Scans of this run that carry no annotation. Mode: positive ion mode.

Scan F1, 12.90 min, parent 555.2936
strong (>30%): 123.0451 181.0885 193.0910 195.1043 197.0844 209.0848 223.1003 237.1155 255.1280 295.1224 295.1603 309.1745 311.1547 553.3126 555.2913
medium (5-30%): 137.0609 163.0770 177.0932 179.0723 179.1105 183.0672 211.1013 221.1202 235.1384 251.1345 267.1264 277.1500 325.1696

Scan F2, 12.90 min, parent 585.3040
strong (>30%): 123.0448 181.0894 195.1065 197.0844 209.0856 223.1014 237.1183 267.1281 295.1588 311.1566 329.1662 341.1671
medium (5-30%): 121.0655 137.0623 165.0568 179.0721 193.0891 221.1231 253.1111 255.1295 265.1094 295.1232 313.1718 323.1579 325.1693 339.1527 583.3148 585.3016

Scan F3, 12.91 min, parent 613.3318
strong (>30%): 123.0457 137.0616 179.0726 181.0888 183.0675 193.0879 195.1051 197.0838 209.0851 223.1000 237.1165 251.1337 253.1108 255.1271 267.1282 295.1584 309.1398 309.1774 311.1550 313.1707 323.1537 325.1711 329.1654 341.1674 610.3615
medium (5-30%): 253.1458 297.1404 611.3589

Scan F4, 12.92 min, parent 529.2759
strong (>30%): 123.0452 137.0604 181.0897 197.0837 209.0837 223.0981 237.1185 255.1284 267.1282
medium (5-30%): 121.0651 179.0743 179.1094 183.0681 193.0897 195.1053 211.0999 221.1208 235.1392 251.0976 253.1094 269.1430 271.1235 283.1228 295.1604 311.1538 329.1676 527.2911 529.2735

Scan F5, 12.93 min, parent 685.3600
strong (>30%): 123.0450 137.0612 181.0888 193.0903 195.1063 197.0832 209.0842 211.0988 237.1180 251.1314 253.1119 255.1294 311.1562 323.1550 325.1718 329.1681 341.1673 367.1841 369.1985 381.1964 385.1946 683.3689
medium (5-30%): 235.1348 253.1482 267.1253 295.1627 365.2053 383.2177

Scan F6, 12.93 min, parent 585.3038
strong (>30%): 123.0444 137.0603 181.0885 193.0900 195.1035 197.0850 209.0845 223.1018 237.1163 255.1288 267.1284 279.1290 295.1242 295.1617 311.1565 313.1696 323.1571 329.1667 341.1676
medium (5-30%): 163.0783 165.0568 207.1052 211.0996 265.1127 283.1267 309.1382 325.1713 583.3374

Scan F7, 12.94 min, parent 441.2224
strong (>30%): 123.0451 137.0601 181.0885 193.0888 195.1044 197.0851 209.0845 223.1002 237.1156 251.1329 255.1269 267.1288
medium (5-30%): 121.0655 165.0559 177.0930 179.0730 179.1106 207.1057 221.1207 235.1368 237.1536 239.0958 251.0995 253.1127 283.1234 295.1620 311.1530 439.2469

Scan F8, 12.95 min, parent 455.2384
strong (>30%): 123.0445 137.0610 181.0882 193.0902 209.0847 237.1171 267.1280
medium (5-30%): 177.0947 179.0744 179.1102 183.0686 197.0860 221.1209 223.1015 235.1381 239.0957 251.1346 253.1120 253.1488 255.1268 269.1426 283.1216 295.1623 323.1528 325.1690 453.2228 453.2547 455.2350

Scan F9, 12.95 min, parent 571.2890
strong (>30%): 123.0455 137.0605 179.0723 181.0887 183.0681 195.1061 197.0841 209.0848 211.1005 223.1012 237.1167 251.1323 255.1279 267.1282 295.1574 311.1553 313.1719 329.1677 569.3104
medium (5-30%): 165.0590 193.0894 207.1062 221.1216 253.1146 269.1424 309.1441 325.1701 327.1459

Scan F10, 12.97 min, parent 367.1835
strong (>30%): 121.0663 123.0454 179.0721 181.0889 183.0670 193.0890 209.0856 223.1024 235.1365 237.1150 307.1620 365.1654 365.2023
medium (5-30%): 125.0240 137.0614 163.0762 165.0551 177.0940 179.1096 194.0932 221.1226 235.1017 251.1304 253.1099 279.1683 309.1790 311.1512 367.1802

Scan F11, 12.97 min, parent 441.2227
strong (>30%): 123.0452 137.0606 179.0731 181.0884 183.0687 197.0837 209.0850 237.1163 255.1274 295.1592 439.2435
medium (5-30%): 121.0657 165.0567 177.0927 179.1107 193.0882 195.1047 223.0993 235.1363 239.0945 251.1310 253.1149 267.1278 283.1247 311.1548 367.1827 369.2002 441.2226

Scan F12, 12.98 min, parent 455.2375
strong (>30%): 123.0449 137.0610 181.0879 193.0883 197.0834 209.0845 223.0995 237.1177 251.1330 255.1284 267.1282 455.2393
medium (5-30%): 121.0652 125.0240 163.0787 177.0946 179.0739 183.0685 195.1044 235.1385 253.1145 265.1130 269.1461 283.1238 295.1609 323.1539 325.1704 453.2263

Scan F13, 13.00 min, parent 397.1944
strong (>30%): 123.0452 181.0889 209.0836 223.1002 237.1163 267.1273 395.2164 397.1917
medium (5-30%): 121.0648 153.0562 163.0783 165.0562 179.0712 179.1088 183.0689 193.0887 195.1054 197.0862 207.1031 210.0877 211.0991 239.0959 249.1177 251.0961 251.1343 253.1137 323.1568 395.1823

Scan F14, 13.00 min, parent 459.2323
strong (>30%): 123.0447 137.0602 181.0881 183.0672 193.0892 197.0845 237.1155 255.1277 269.1423
medium (5-30%): 121.0651 125.0246 138.0668 165.0570 179.0724 195.1058 209.0850 211.0996 223.1003 239.0940 251.1313 253.1085 283.1221 311.1536 329.1611 457.2186 457.2536 457.3381 459.2333

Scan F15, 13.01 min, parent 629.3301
strong (>30%): 123.0449 137.0614 181.0877 183.0668 195.1056 197.0840 209.0846 237.1169 255.1269 311.1551 323.1543 329.1669
medium (5-30%): 179.0719 193.0886 211.0991 223.0993 251.1306 253.1144 269.1443 295.1610 309.1423 313.1707 325.1678 327.1495 341.1650 369.1945 627.3474 629.3265

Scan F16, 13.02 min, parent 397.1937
strong (>30%): 123.0456 181.0876 209.0833 223.0992 237.1176 251.0971 267.1289 395.2137
medium (5-30%): 121.0658 137.0618 163.0768 165.0542 179.0740 179.1085 183.0676 191.0764 193.0887 195.1054 197.0847 207.1045 211.0981 235.1028 239.0953 251.1325 265.1130 307.1622 337.1741 395.1796

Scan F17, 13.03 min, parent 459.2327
strong (>30%): 123.0454 137.0604 181.0877 183.0688 197.0836 209.0835 223.1008 255.1276
medium (5-30%): 138.0657 139.0771 165.0582 179.0706 193.0909 195.1054 198.0849 211.0987 237.1143 251.1286 253.1130 267.1281 269.1418 295.1603 311.1559 325.1720 329.1655 457.2534 457.3380 459.2350

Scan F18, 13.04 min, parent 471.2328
strong (>30%): 123.0452 137.0593 181.0877 197.0847 209.0854 223.0989 237.1137 255.1280 267.1282 281.1446
medium (5-30%): 121.0672 179.1093 183.0665 193.0878 195.1049 207.1060 211.1000 221.1216 235.1396 239.0965 249.1169 251.0943 251.1301 253.1153 265.1132 283.1227 469.2516 471.2323

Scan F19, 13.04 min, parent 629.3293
strong (>30%): 123.0443 137.0600 181.0876 195.1065 197.0835 209.0838 223.0998 237.1173 255.1284 267.1287 295.1599 311.1539 323.1551 325.1721 329.1656 341.1659
medium (5-30%): 183.0668 211.1025 221.1200 251.1315 253.1094 253.1498 313.1694 327.1498 369.1966 385.1902 627.3342 629.3320

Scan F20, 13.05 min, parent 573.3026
strong (>30%): 123.0454 137.0601 181.0887 195.1043 197.0844 237.1158 253.1470 255.1264 267.1291 269.1438 295.1590 311.1566 329.1676
medium (5-30%): 179.1094 183.0662 193.0892 209.0847 211.0987 223.0996 235.1352 251.1313 253.1122 297.1403 313.1701 325.1733 571.2936 571.5215 573.3051

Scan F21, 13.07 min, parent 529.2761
strong (>30%): 123.0448 137.0603 179.0728 179.1086 181.0895 193.0890 195.1040 197.0849 207.1058 209.0844 211.0991 237.1167 239.0960 255.1282 267.1274 281.1457 283.1216 325.1687 329.1692 527.2962
medium (5-30%): 165.0558 239.1332 251.1320 253.1481 271.1194 295.1610 339.1870 529.2685

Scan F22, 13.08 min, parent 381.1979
strong (>30%): 123.0451 193.0891 195.1037 209.0842 237.1171 323.1532 379.1847 381.1955
medium (5-30%): 121.0656 123.0817 124.0881 177.0938 179.0715 179.1103 181.0867 197.0846 223.1011 235.1391 251.0953 251.1297 255.1272 267.1279 293.1798 295.1579 307.1598 321.1369 379.2163 379.2544

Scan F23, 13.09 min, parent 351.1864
strong (>30%): 123.0439 181.0884 235.0990 293.1423 349.2039 351.1856
medium (5-30%): 123.0828 125.0233 163.0755 165.0934 179.0724 179.1086 193.0900 205.0894 209.0822 221.1205 223.0987 235.1394 236.1024 237.1144 251.1303 263.1339 265.1475 291.1271 291.1649 293.1784 294.1477 295.1577

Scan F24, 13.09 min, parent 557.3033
strong (>30%): 123.0438 137.0605 177.0933 181.0885 195.1037 197.0840 209.0837 223.1009 235.1370 237.1164 251.1332 253.1101 253.1469 255.1272 295.1573 309.1764 311.1519 555.2958
medium (5-30%): 138.0669 179.0722 183.0674 193.0859 211.0990 221.1208 283.1202 295.1229 297.1407 313.1694

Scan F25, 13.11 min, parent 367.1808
strong (>30%): 121.0634 123.0438 179.0724 181.0876 183.0675 193.0871 209.0832 237.1148 365.2042 367.1816
medium (5-30%): 123.0847 125.0222 137.0598 163.0776 165.0539 179.1081 195.1034 197.0818 221.1181 223.0973 251.1303 279.1635 293.1461 307.1601 309.1418 309.1712 311.1910 365.1764

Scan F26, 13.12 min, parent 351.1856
strong (>30%): 123.0433 181.0866 223.0988 235.0980 237.1147 291.1622 293.1408 349.1700 349.2029 351.1851
medium (5-30%): 123.0832 153.0569 163.0749 179.0702 193.0866 195.1011 205.0883 209.0825 221.1185 233.1200 235.1363 265.1449 279.1618 291.1245 291.2292 292.1259 294.1501 295.1608

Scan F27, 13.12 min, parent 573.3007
strong (>30%): 123.0442 137.0598 181.0871 195.1033 197.0819 209.0818 237.1157 253.1097 255.1257 311.1521 329.1650 571.3143 573.3027
medium (5-30%): 123.0835 138.0662 179.1104 183.0659 193.0878 239.1305 251.1318 253.1479 267.1272 295.1583 309.1736 313.1671 325.1687 327.1794 341.1621

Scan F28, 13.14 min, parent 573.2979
strong (>30%): 123.0446 137.0597 181.0862 183.0662 195.1024 197.0831 209.0831 237.1153 251.1301 255.1248 267.1252 295.1568 311.1536 329.1629 571.3199
medium (5-30%): 179.1080 193.0870 211.0983 223.0983 235.1373 253.1111 253.1474 269.1411 283.1194 313.1678 325.1664 327.1496 573.3061

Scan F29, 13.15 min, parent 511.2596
strong (>30%): 123.0442 137.0597 163.0773 177.0913 179.1085 181.0858 193.0882 195.1019 197.0820 209.0820 223.0974 237.1148 251.0936 251.1310 265.1116 267.1255 295.1541 325.1659 509.2676 511.2636
medium (5-30%): 211.0988 249.1166 253.1111 255.1257 281.1384 293.1424 323.1522 323.1876

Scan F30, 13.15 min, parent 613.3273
strong (>30%): 123.0437 137.0593 177.0908 179.0715 181.0875 183.0667 193.0868 195.1030 197.0838 209.0825 223.0979 235.1355 237.1143 251.1300 253.1108 255.1245 267.1248 279.1265 295.1576 309.1743 311.1500 313.1685 323.1523 329.1628 341.1643 369.1962 610.3560 611.3511

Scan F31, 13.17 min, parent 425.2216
strong (>30%): 123.0435 123.0826 177.0910 179.0713 179.1085 181.0864 193.0875 195.1022 223.0971 237.1129 295.1568 423.2086 423.2438 425.2192
medium (5-30%): 121.0626 137.0600 163.0750 165.0560 165.0921 183.0647 207.1008 209.0816 235.1330 251.1300 267.1238 277.1469 293.1402 365.2008

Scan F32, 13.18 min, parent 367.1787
strong (>30%): 123.0439 179.0705 209.0813 237.1141 365.2012 367.1777
medium (5-30%): 121.0639 123.0820 125.0216 135.0828 137.0596 149.1000 152.0732 163.0757 165.0526 177.0921 179.1076 181.0854 183.0665 193.0855 195.1030 197.0813 223.0967 235.1335 293.1411 307.1603 309.1732 365.1661

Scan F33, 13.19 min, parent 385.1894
strong (>30%): 121.0648 123.0437 137.0600 179.0706 181.0862 183.0652 195.1028 197.0818 237.1140 255.1246
medium (5-30%): 123.0813 125.0221 137.0970 138.0669 139.0763 165.0547 179.1079 193.0886 209.0802 213.1147 223.0983 239.0926 253.1072 253.1461 383.1707 383.2116 383.2469 385.1882

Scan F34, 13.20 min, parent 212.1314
strong (>30%): 96.0825 110.0977 111.0822 112.0772 152.1090
medium (5-30%): 91.0553 93.0722 94.0666 95.0505 95.0755 97.0673 107.0882 135.0823 137.0930 150.0694 153.0917 154.0890 170.1208 170.1947
weak (<5%): 128.1086 138.0927 151.0744

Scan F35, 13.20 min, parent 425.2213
strong (>30%): 123.0438 137.0603 177.0925 179.0718 181.0866 193.0857 195.1033 209.0815 221.1179 223.0973 237.1134 267.1236 295.1570 423.2454 425.2234
medium (5-30%): 123.0816 163.0749 179.1078 197.0838 235.1341 251.0939 251.1315 255.1224 277.1478 293.1423 307.1546 365.1989 423.2029

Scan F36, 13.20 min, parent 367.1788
strong (>30%): 123.0434 179.0706 181.0857 183.0657 209.0823 223.0988 237.1139 365.2005 367.1805
medium (5-30%): 121.0632 123.0828 137.0588 163.0748 165.0536 177.0916 179.1067 193.0877 195.1022 235.1354 251.1300 293.1418 295.1593 307.1176 307.1580 309.1378 309.1708 311.1929 365.1660

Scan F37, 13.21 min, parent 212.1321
strong (>30%): 93.0714 96.0828 110.0985 111.0823 112.0779 152.1101
medium (5-30%): 70.0654 77.0392 81.0588 82.0662 91.0552 94.0677 95.0504 95.0745 97.0653 108.0816 109.1023 123.0825 124.1162 128.1084 134.0992 135.0823 137.0965 138.0944 153.0945 154.0886 170.1209 212.1340

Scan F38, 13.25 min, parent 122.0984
strong (>30%): 122.0984
medium (5-30%): 79.0558 106.0666 107.0745 120.0829
weak (<5%): 77.0406 80.0550 81.0709 83.0609 91.0555 94.0664 95.0513 105.0458 105.0704 107.0500 108.0582 108.0782

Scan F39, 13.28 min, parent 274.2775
strong (>30%): 274.2776
medium (5-30%): 88.0765 106.0870 254.2527 256.2683
weak (<5%): 95.0873 102.0925 107.0841 111.0459 116.9714 121.1023 123.0815 135.0817 137.0963 145.1014 149.9435 172.9914 177.0957 190.8823 190.9946 200.8642 208.8873 212.2407 230.2492 236.8838 255.2538 257.2662 272.2651

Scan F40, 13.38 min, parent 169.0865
strong (>30%): 84.9599
medium (5-30%): 70.9570 72.9365 79.0548 88.9073 96.9390 98.9754 102.9691 115.0040 123.0806
weak (<5%): 68.9444 77.0374 91.0522 96.9956 97.9916 121.1009 139.0033 146.0292

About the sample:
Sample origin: Homo sapiens
Mass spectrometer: maXis
Extract: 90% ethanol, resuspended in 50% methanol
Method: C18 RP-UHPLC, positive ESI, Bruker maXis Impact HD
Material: feces (swab extract)
Data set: feeding study
Keywords: human, fecal, swab wash test
